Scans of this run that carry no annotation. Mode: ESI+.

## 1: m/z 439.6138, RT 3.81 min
strong (>30%): 120.0821 129.1045 145.0331 177.0588
medium (5-30%): 84.0826 86.0986 110.0747 117.0379 130.0672 130.1060 136.0780 149.0655 166.0894 178.0617 197.1711 228.1425 229.0975 242.1867 265.1650 281.1250 342.1895
weak (<5%): 132.0842 170.0618 252.1728 297.1618 325.1658

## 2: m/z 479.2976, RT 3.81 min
strong (>30%): 86.0981 120.0833 129.1050 136.0780 173.1319 207.1185 235.1137
medium (5-30%): 70.0667 84.0474 84.0818 103.0564 110.0739 121.0855 130.1070 132.1052 137.0825 162.0952 174.1336 183.1527 189.1098 197.1693 200.1465 201.1274 211.1485 217.1027 217.1429 221.1332 226.1616 230.1527 242.1924 245.1924 330.1871 339.2072 373.2358 393.7758 476.3016

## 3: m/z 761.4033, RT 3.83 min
strong (>30%): 120.0816 159.1143 269.1106 295.1438 323.1759 380.1768 392.1978 397.1708 410.2089 485.2469 640.3743 673.3500 682.3596 682.8606 747.8809 748.3820
medium (5-30%): 187.1090 212.1418 226.1214 278.1525 296.1631 363.1825 380.6782 393.1993 395.2334 485.7478 526.2775 533.7722 623.8176 632.8232 641.3770 673.8539 674.3531 683.3606 748.8806 759.3452

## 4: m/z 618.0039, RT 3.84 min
strong (>30%): 120.0818 217.1363 219.1517 247.1468 540.0124
medium (5-30%): 70.0658 86.0980 110.0711 121.0847 129.1036 136.0762 141.1038 169.0992 186.1260 199.1092 213.1262 218.1413 220.1525 227.1057 233.1653 240.1381 241.1224 245.1311 262.1071 316.1709 326.1744 331.9601 333.1993 340.1878 393.9739 413.9800 415.9785 455.9919 475.9981 477.9942 558.0231

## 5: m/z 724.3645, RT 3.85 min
strong (>30%): 169.1322 197.1271 233.1477 326.1687
medium (5-30%): 86.0954 132.1003 173.1270 187.1426 198.0858 201.1217 215.1370 216.0965 217.1324 231.0974 234.1508 245.1265 285.1172 302.1688 327.1700 328.1644 346.1736 391.6874 423.2207 444.2088 457.2045 475.2155 542.7473 543.2497 551.7514 552.2541 562.2484 570.2885 653.3257 658.8174 659.3172 671.3344

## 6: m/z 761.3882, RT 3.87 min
strong (>30%): 120.0791 159.1109 269.1053 295.1372 323.1697 380.1698 392.1894 397.1610 410.2011 485.2373 485.7372 640.3619 673.3376 682.3452 682.8447 747.8659 748.3665
medium (5-30%): 212.1381 226.1173 231.1685 278.1481 296.1585 313.1491 363.1750 393.1896 395.2256 526.2672 533.7648 623.8077 624.3070 632.8101 641.3629 673.8396 674.3380 748.8654 759.3282

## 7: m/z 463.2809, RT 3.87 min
strong (>30%): 120.0774 191.1131 219.1074
medium (5-30%): 86.0940 121.0805 192.1163 220.1103 233.1591 245.1801
weak (<5%): 87.0971 132.0980 199.1756 234.1619 246.1829 261.1532 332.1891 402.2287

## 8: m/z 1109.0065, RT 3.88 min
strong (>30%): 212.0976 415.2242 950.9360 951.4375 1109.0063
medium (5-30%): 183.1446 184.1034 211.1388 309.1477 316.1426 318.1733 413.1935 416.2271 422.2299 527.2333 546.2612 624.2841 737.3651 845.3899 845.8913 846.3929 951.9389 952.4398 1006.4630 1006.9630 1007.4711 1007.9745
weak (<5%): 86.0940 205.0919 394.2354 848.8932 849.3945 942.4287 952.9404 1099.9971 1100.4965

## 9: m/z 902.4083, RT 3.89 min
strong (>30%): 235.1019 358.1889 382.1670
medium (5-30%): 120.0773 136.0718 199.1026 207.1077 227.0970 283.1374 359.1917 383.1700 517.2319 521.2479 522.2512 545.2258 902.4083
weak (<5%): 228.0999 236.1049 243.1281 261.1364 284.1403 311.1315 332.1526 337.1468 340.1786 360.1937 384.1725 390.1566 479.2178 518.2346 546.2291 614.2822 642.2762 668.3129 669.3157 771.3162

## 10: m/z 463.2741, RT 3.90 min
strong (>30%): 120.0756 191.1103 219.1042
medium (5-30%): 86.0928 121.0788 192.1136 233.1558 245.1766
weak (<5%): 87.0962 132.0962 199.1734 220.1075 234.1589 246.1792 261.1494 332.1844

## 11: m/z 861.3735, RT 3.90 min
strong (>30%): 299.1275 327.1215 350.1577
medium (5-30%): 136.0699 157.0907 166.0796 185.0848 253.1086 300.1303 328.1245 351.1611 369.1997 421.1917 426.1862 497.2528 660.3099
weak (<5%): 70.0623 120.0757 183.1420 211.1357 268.1556 332.1482 352.1630 386.2254 422.1953 427.1895 479.2427 498.2553 523.2346 636.3145 637.2589 661.3118 737.2808 761.3537 794.3777 800.3149

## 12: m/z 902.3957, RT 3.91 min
strong (>30%): 235.0986 358.1840 382.1618
medium (5-30%): 120.0756 136.0700 199.1002 207.1047 227.0939 283.1335 359.1868 383.1646 517.2245 521.2410 522.2444 545.2186 902.3944
weak (<5%): 228.0967 233.1196 236.1018 243.1250 261.1330 284.1371 311.1272 332.1492 337.1420 338.1446 340.1733 360.1886 384.1680 390.1505 479.2109 518.2286 546.2223 642.2701 668.3038 771.3072

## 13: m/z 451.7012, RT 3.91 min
strong (>30%): 120.0755 136.0698 207.1045 235.0986
medium (5-30%): 70.0617 86.0927 132.0960 137.0725 169.0898 199.0998 208.1086 227.0930 236.1012 243.1254 283.1340 311.1249 358.1832 382.1621
weak (<5%): 84.0403 102.0492 103.0510 121.0787 141.0971 197.1208 200.1070 233.1204 259.1157 261.1134 284.1374 291.1241 325.1402 332.1497 337.1437 340.1745 359.1877 383.1648

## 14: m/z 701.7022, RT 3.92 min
strong (>30%): 86.0929 129.0971 199.1727 227.1660
medium (5-30%): 84.0772 101.0666 159.0830 173.1214 185.1589 188.0634 200.1754 201.1153 205.0895 212.0948 228.1666 230.1049 239.1390 240.1267 260.1309 286.1295 306.1344 311.1605 313.1352 329.1682 331.1467 430.2128 661.3365
weak (<5%): 119.0765 213.1501 257.1536 326.2324 356.2172 357.1596 412.2021 414.2173 416.1756

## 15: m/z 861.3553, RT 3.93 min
strong (>30%): 299.1210 327.1143 350.1501
medium (5-30%): 136.0670 157.0873 166.0759 185.0807 253.1032 268.1493 300.1242 328.1175 351.1536 369.1917 421.1827 426.1771 497.2426 660.2963
weak (<5%): 70.0609 120.0731 183.1377 211.1309 254.1056 332.1408 352.1559 422.1848 427.1798 479.2316 498.2447 523.2233 632.3032 636.2999 637.2443 737.2666 761.3368 794.3610 800.2979

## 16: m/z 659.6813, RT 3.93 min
strong (>30%): 129.0938 130.0566 159.0817 200.1274 439.7203 496.2586 539.2787 595.8182
medium (5-30%): 84.0392 86.0913 101.0643 132.0726 132.0932 160.0846 183.1014 187.0755 204.1007 231.1562 242.1356 270.1072 298.1012 315.1268 425.7224 440.2204 440.7244 496.7605 497.2625 539.7804 540.2818 552.7969 596.3203 596.8222 616.8235 617.3225 652.3568 652.8582

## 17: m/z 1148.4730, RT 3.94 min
strong (>30%): 327.1145 350.1501
medium (5-30%): 120.0731 136.0663 183.1387 185.0810 212.0912 253.1035 299.1206 300.1253 328.1149 351.1557 358.1758 369.1903 415.2104 421.1837 426.1779 427.1785 497.2437 637.2494 660.2959 794.3585 876.3586 922.4095 928.3479 947.3879 948.3945
weak (<5%): 70.0613 157.0864 636.3060 861.3510 877.3561 988.5123 989.0181 1085.4688 1086.4659

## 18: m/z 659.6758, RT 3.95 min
strong (>30%): 129.0930 130.0559 159.0804 439.7161 496.2541 595.8127
medium (5-30%): 84.0381 86.0899 101.0638 132.0715 132.0919 160.0838 169.0855 183.1002 187.0737 200.1256 204.0986 231.1545 242.1329 270.1057 298.0984 315.1241 425.7194 440.2174 440.7181 496.7556 539.2757 539.7769 540.2775 552.7924 596.3146 596.8161 616.8172 617.3193 652.3516 652.8528

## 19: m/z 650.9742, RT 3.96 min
strong (>30%): 120.0720 217.1186 219.1340 227.0869 247.1269
medium (5-30%): 70.0603 121.0752 129.0927 141.0919 169.0854 186.1106 199.0938 218.1219 220.1373 228.0905 240.1180 243.1169 244.0759 245.1112 248.1301 316.1444 318.1599 326.1489 374.1459 473.2068 544.9232 545.2563
weak (<5%): 72.0756 327.1515 333.1690 375.1597 445.2132 471.1923 545.5917 602.3096 629.2844

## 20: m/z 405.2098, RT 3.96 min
strong (>30%): 86.0903 120.0717 141.0925 155.1072 159.0806 200.1259 253.1484
medium (5-30%): 70.0601 112.0788 113.0993 115.0782 121.0745 130.0557 132.0711 138.0810 157.0960 158.0841 166.0748 170.0481 183.1009 183.1234 185.0915 199.1667 209.1505 211.1275 217.1196 237.1461 254.1518 259.1377 270.1751 279.1528 288.1826 305.1403 313.1327 322.1658 353.1841

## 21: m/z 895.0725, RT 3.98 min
strong (>30%): 323.1555 392.1737 410.1830 640.3348 641.3376
medium (5-30%): 120.0740 159.1044 187.0980 212.1286 226.1072 231.1587 278.1366 295.1254 296.1451 313.1351 367.2154 382.1899 393.1763 395.2089 491.2374 509.2452 526.2433 543.2855 572.2169 580.7266 581.2286 673.3037 685.7906 686.2924 798.2958 812.3515 833.3591 874.3863 882.8911 883.3943 883.8917

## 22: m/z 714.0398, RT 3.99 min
strong (>30%): 129.0952 159.0834 200.1292 620.8122 621.3140 677.3514 677.8531
medium (5-30%): 84.0399 86.0920 101.0655 130.0582 132.0736 132.0943 136.0683 160.0867 187.0769 204.1028 207.1022 231.1587 235.0960 242.1375 270.1104 287.1359 298.1041 315.1298 341.2016 363.1850 439.7250 496.2639 503.7687 556.7849 560.3077 621.8153 663.3549 663.8557 678.3543

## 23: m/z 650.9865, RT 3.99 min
strong (>30%): 120.0741 217.1223 219.1380 227.0905 247.1317
medium (5-30%): 70.0620 72.0777 84.0399 86.0919 121.0775 129.0950 136.0680 141.0939 169.0889 186.1141 197.1180 199.0983 218.1248 220.1415 226.1070 228.0928 240.1213 243.1223 244.0800 245.1157 248.1333 316.1495 318.1655 326.1552 374.1530 473.2182 515.3241 544.9315 545.2656
weak (<5%): 84.0767 132.0941

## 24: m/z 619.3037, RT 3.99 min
strong (>30%): 120.0740 217.1227 219.1378 227.0910 247.1314 326.1548 539.9791
medium (5-30%): 121.0765 129.0948 141.0951 169.0882 199.0982 204.1235 220.1412 245.1153 248.1337 298.1604 318.1646 327.1579 338.6705 351.1859 374.1515 393.9500 413.9561 415.9508 445.2218 450.2499 455.9652 460.7260 461.2258 471.2008 473.2144 475.9693 477.9640 496.2416 557.9871

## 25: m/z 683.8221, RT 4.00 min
strong (>30%): 120.0744 199.0975 227.0912 372.1946
medium (5-30%): 70.0617 129.0955 136.0685 217.1229 219.1383 228.0942 245.1163 247.1316 257.1368 275.1465 283.1301 311.1236 326.1550 373.1981 535.2504
weak (<5%): 86.0917 146.1096 169.0883 182.0718 186.1146 197.1183 200.1006 226.1074 248.1343 258.1400 318.1647 333.1630 340.1703 354.1843 480.2218 525.2426 560.7596

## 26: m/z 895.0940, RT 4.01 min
strong (>30%): 323.1633 392.1827 410.1929 601.3198 640.3501 641.3539
medium (5-30%): 120.0771 159.1087 187.1028 212.1337 226.1125 231.1639 295.1332 295.1687 296.1523 313.1431 367.2237 382.1990 393.1859 395.2188 491.2490 509.2585 526.2570 543.2995 580.7418 581.2439 602.3224 673.3210 685.8068 686.3086 798.3145 812.3704 874.4061 882.9132 883.4136 883.9163

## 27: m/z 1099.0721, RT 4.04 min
strong (>30%): 279.1318 539.2462 1099.0719
medium (5-30%): 233.1265 261.1216 280.1350 442.1942 443.1973 540.2494 652.3297 699.3737 702.3090 772.9073 960.0104
weak (<5%): 136.0737 257.1585 292.1268 420.1841 541.2530 548.2792 617.3008 635.3421 643.8593 653.3327 699.8771 703.3124 744.4004 773.4105 815.4423 829.4500 829.9517 877.9742 928.5187 959.5073 960.5115 1041.6025

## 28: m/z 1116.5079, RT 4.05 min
strong (>30%): 120.0791 219.1476 247.1419 318.1796 415.2314 900.0068 1116.5043
medium (5-30%): 129.1011 148.0593 169.0954 183.1471 211.1426 212.1010 217.1319 220.1510 227.1002 245.1261 248.1465 279.0991 316.1608 319.1833 326.1687 407.1558 416.2339 480.2743 535.2504 536.2525 640.3648 648.3329 763.3589 892.4065 899.5057 900.5071 957.9614 958.4568 958.9581

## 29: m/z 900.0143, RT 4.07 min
strong (>30%): 339.2032 900.0139
medium (5-30%): 120.0805 129.1017 136.0753 183.1495 211.1446 231.1709 235.1440 263.1389 264.1359 292.1296 391.1973 478.2306 502.2665 591.3154 601.3363 640.3687 646.3569 646.8593 662.3525 702.8992 703.3997 703.9018 727.8885 728.3911 732.4304 733.4334 770.4338 770.9344 784.4302 784.9314 785.4329 833.9650 834.4660 834.9684

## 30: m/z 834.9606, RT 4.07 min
strong (>30%): 136.0750 181.0968 229.1549 292.1292 421.1718 624.8773 834.9606
medium (5-30%): 86.0963 120.0808 129.1017 137.0791 169.1336 197.1283 230.1573 258.1089 264.1342 275.1046 280.1652 293.1324 310.2129 326.1718 339.2023 404.1448 422.1754 442.2006 545.2379 617.2962 625.3798 625.8788 686.3991 689.3990 689.8986 702.8995 703.3994 730.3771 784.4330

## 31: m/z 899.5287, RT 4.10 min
strong (>30%): 315.1455 355.2345 541.3137 669.3727 768.4415 769.4444 899.5353
medium (5-30%): 101.0705 159.0911 199.1808 227.1026 227.1753 242.1500 287.1506 298.1188 316.1492 326.1720 341.2184 356.2374 359.2291 414.2144 426.1781 428.2304 443.2045 491.2509 513.3196 528.2849 542.2735 542.3139 545.3088 556.2886 558.3404 655.3565 670.3759 673.3671 735.3712

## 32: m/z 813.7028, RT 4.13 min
strong (>30%): 227.1015 340.1853 505.2634
medium (5-30%): 120.0794 136.0745 199.1067 228.1044 279.1691 283.1425 311.1371 341.1885 487.2528 506.2663 537.2324 622.3208 650.3159
weak (<5%): 70.0647 86.0960 166.0855 215.1379 243.1326 280.1724 284.1460 312.1417 312.1905 390.1646 390.1990 408.2034 459.2588 488.2580 503.2473 507.2679 509.2379 538.2356 651.3190 668.3269

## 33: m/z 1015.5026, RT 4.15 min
strong (>30%): 348.1880 358.1932 495.2550 521.2545 658.3155 1015.5025
medium (5-30%): 136.0736 199.1047 227.1001 283.1407 303.1678 311.1353 349.1917 359.1967 382.1721 424.2184 466.2280 467.2587 468.2619 474.1960 496.2586 522.2576 545.2331 613.2948 630.3214 631.3229 659.3182
weak (<5%): 185.1257 243.1311 261.1398 340.1830 390.1623 511.2494 546.2373 587.2809 668.3216

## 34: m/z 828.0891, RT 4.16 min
strong (>30%): 120.0786 136.0728 201.1204 219.1306 323.1671 380.1673 392.1885 397.1609 410.1976 485.2328 491.2560 673.3341 682.3411 747.8626 748.3652 821.3967 821.8958 822.3973
medium (5-30%): 129.1011 132.0992 226.1151 269.1022 295.1368 358.1926 393.1918 485.7369 509.2638 673.8380 678.3252 678.6627 678.9932 682.8446 683.3428 711.6799 748.8638 759.3245

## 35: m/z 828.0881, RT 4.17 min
strong (>30%): 120.0781 136.0725 201.1215 219.1308 226.1160 269.1035 323.1675 392.1884 410.1987 485.2350 673.3368 682.3419 747.8621 748.3638 821.3965 821.8960
medium (5-30%): 86.0948 129.1000 173.1261 212.1365 295.1382 296.1584 332.2162 363.1736 380.1676 393.1914 395.2256 397.1618 485.7371 491.2561 509.2660 533.7607 678.9950 682.8404 748.8663 822.4003

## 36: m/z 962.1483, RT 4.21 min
strong (>30%): 219.1321 323.1680 392.1891 410.1995 491.2571 685.8184 840.4752 845.4081 948.4470 948.9490 949.4510
medium (5-30%): 120.0786 201.1214 295.1382 332.2155 393.1902 395.2245 411.2040 481.2722 492.2572 509.2672 526.2660 580.7504 622.3492 673.3329 686.3201 686.8232 812.3826 818.0558 818.3895 841.4761 845.0726 845.7396 846.0749 882.9274 883.4292

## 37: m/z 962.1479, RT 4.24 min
strong (>30%): 219.1323 323.1689 392.1894 410.2008 491.2580 685.8192 840.4761 948.4475 948.9501
medium (5-30%): 120.0796 136.0742 201.1211 212.1380 295.1380 332.2151 393.1914 395.2249 481.2722 509.2675 526.2649 580.7518 581.2532 622.3502 673.3334 686.3190 812.3841 818.3890 841.4788 845.0734 845.4048 845.7398 846.0759 882.9276 883.4291 889.1066 949.4512

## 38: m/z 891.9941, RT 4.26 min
strong (>30%): 136.0739 181.0957 292.1268 342.2360 421.1684 681.4123 891.9946
medium (5-30%): 137.0771 169.1316 183.1472 197.1264 211.1423 258.1061 264.1322 275.0999 293.1296 310.2100 326.1693 343.2387 367.2312 392.1898 404.1416 422.1711 518.2206 615.8645 617.2873 681.9142 682.4150 730.3709 731.3738 745.9341 746.4354 787.3909 799.4742 825.9456 826.4484

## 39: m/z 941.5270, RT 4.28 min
strong (>30%): 136.0735 292.1259 421.1671 941.5276
medium (5-30%): 169.1312 181.0948 183.1466 197.1258 211.1414 231.1674 258.1052 275.0994 293.1286 310.2092 324.2245 422.1703 441.3025 615.8639 616.3664 617.2863 672.4049 730.3691 730.9451 731.3727 731.4464 731.9475 769.4025 787.3901 795.4651 795.9669 825.9442 826.4460 826.9472 882.4861 882.9879 883.4895

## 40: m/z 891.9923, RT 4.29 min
strong (>30%): 136.0735 181.0957 292.1256 342.2353 421.1677 891.9927
medium (5-30%): 120.0782 169.1311 183.1476 197.1259 211.1412 219.1317 226.1146 258.1044 264.1309 275.0972 293.1269 310.2077 323.1695 367.2274 392.1904 393.1803 404.1393 410.1965 422.1686 491.2548 526.2634 617.2858 640.3506 681.4104 681.9149 682.4128 730.3668 745.9314 746.4282 841.4108

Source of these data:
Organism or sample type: Mus musculus
MS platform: impact
Sample: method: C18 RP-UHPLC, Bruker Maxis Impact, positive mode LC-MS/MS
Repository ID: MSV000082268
